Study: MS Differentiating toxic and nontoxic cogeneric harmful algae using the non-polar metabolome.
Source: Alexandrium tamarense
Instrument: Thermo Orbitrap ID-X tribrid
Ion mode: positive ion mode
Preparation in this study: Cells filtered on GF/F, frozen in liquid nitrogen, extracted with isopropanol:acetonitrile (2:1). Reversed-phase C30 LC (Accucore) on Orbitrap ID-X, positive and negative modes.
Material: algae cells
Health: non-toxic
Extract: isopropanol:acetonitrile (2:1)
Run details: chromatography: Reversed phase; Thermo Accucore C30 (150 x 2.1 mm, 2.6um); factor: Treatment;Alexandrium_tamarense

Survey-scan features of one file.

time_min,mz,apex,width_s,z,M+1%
3.15,958.571,5.5e5,3,1,77
3.16,832.524,2.4e6,4,1,41
3.16,642.473,9.5e5,10,-,-
3.16,1579.022,5.4e5,3,-,-
3.16,938.672,5.1e5,6,1,69
3.16,1028.631,5.0e5,2,1,51
3.16,580.397,4.3e5,2,-,-
3.16,838.546,2.4e6,3,1,50
3.16,798.588,7.0e5,6,-,-
3.16,919.590,5.6e5,6,1,55
3.16,941.527,5.5e5,3,-,-
3.16,413.266,4.0e5,3,-,-
3.17,930.645,1.3e6,8,1,56
3.17,616.515,1.0e6,3,1,32
3.17,383.400,8.0e5,4,1,29
3.17,877.659,7.6e5,4,-,-
3.17,810.540,5.6e5,4,1,57
3.17,843.502,5.4e5,3,1,53
3.17,842.614,3.8e5,4,1,65
3.18,906.538,3.8e6,3,1,64
3.18,650.478,3.6e6,3,1,47
3.18,888.635,2.9e6,3,1,66
3.18,627.402,2.5e6,4,1,37
3.18,870.588,1.3e6,4,1,55
3.18,787.464,1.3e6,3,1,51
3.18,478.389,1.2e6,5,1,36
3.18,433.331,1.2e6,6,1,30
3.18,845.633,6.6e5,4,-,-
3.18,605.420,4.2e5,4,-,-
3.19,818.578,2.6e6,3,1,49
3.19,830.614,1.9e6,15,-,-
3.19,664.536,1.6e6,3,1,49
3.19,812.604,1.5e6,4,1,47
3.19,436.342,9.4e5,4,1,35
3.19,841.579,7.6e5,6,-,-
3.19,914.650,7.2e5,3,1,69
3.19,860.625,6.0e5,9,1,57
3.19,591.441,4.6e5,4,-,-
3.19,690.531,3.8e5,3,-,-
3.20,814.583,3.1e6,3,1,54
3.20,670.504,1.0e6,6,1,34
3.21,738.515,1.9e6,4,1,49
3.21,770.557,8.5e5,9,-,-
3.21,969.660,6.8e5,3,1,59
3.21,611.467,5.9e5,4,1,53
3.21,860.605,4.7e5,3,-,-
3.22,1646.119,6.7e5,2,-,-
3.23,1016.636,3.6e6,4,1,69
3.23,1116.668,7.9e5,4,1,69
3.24,1766.181,1.0e6,3,1,131
3.24,879.978,9.9e5,4,-,-
3.24,880.994,5.4e5,4,-,-
3.24,940.687,4.8e5,3,-,-
3.25,865.321,9.6e5,4,-,-
3.25,728.567,7.3e5,6,1,57
3.25,762.588,5.4e5,4,-,-
3.26,904.599,3.1e6,4,1,65
3.26,788.604,2.7e6,3,1,53
3.26,838.619,1.2e6,4,1,85
3.26,377.284,8.4e5,4,-,-
3.27,831.617,1.0e6,12,1,42
3.27,1667.155,1.3e6,2,-,-
3.28,814.620,8.0e5,3,-,-
3.28,833.501,4.5e5,5,-,-
3.29,746.557,2.3e6,6,1,59
3.29,173.449,1.8e6,8,-,-
3.29,1850.592,6.4e5,6,-,-
3.29,771.560,5.3e5,10,-,-
3.30,766.504,1.1e6,4,-,-
3.30,778.714,1.1e6,4,-,-
3.30,620.510,8.1e5,3,-,-
3.30,833.575,6.6e5,3,-,-
3.30,779.729,5.4e5,4,-,-
3.30,767.493,4.9e5,3,-,-
3.30,784.503,4.6e5,4,-,-
3.31,1566.119,2.9e6,3,1,95
3.32,754.562,8.9e5,4,1,42
3.33,844.630,2.1e6,4,1,42
3.33,740.546,1.8e6,5,1,54
3.33,716.567,1.3e6,5,-,-
3.33,636.520,1.0e6,3,1,52
3.33,862.542,5.1e5,4,-,-
3.34,698.499,1.7e6,5,1,46
3.34,855.594,1.7e6,4,1,48
3.34,173.448,1.3e6,9,-,-
3.34,465.514,8.5e5,7,-,-
3.34,1400.983,6.7e5,3,1,130
3.34,863.545,4.9e5,3,-,-
3.35,740.531,3.5e6,3,1,39
3.35,816.598,3.0e6,3,1,49
3.35,1446.954,1.3e6,4,1,94
3.35,640.515,7.5e5,3,1,54
3.35,629.418,7.4e5,3,-,-
3.35,942.529,4.2e5,2,-,-
3.36,834.540,1.9e6,3,1,45
3.36,816.562,1.1e6,4,1,47
3.37,405.213,8.5e5,18,-,-
3.37,745.487,7.6e5,3,1,42
3.37,928.599,6.9e5,3,1,79
3.37,584.489,5.3e5,4,-,-
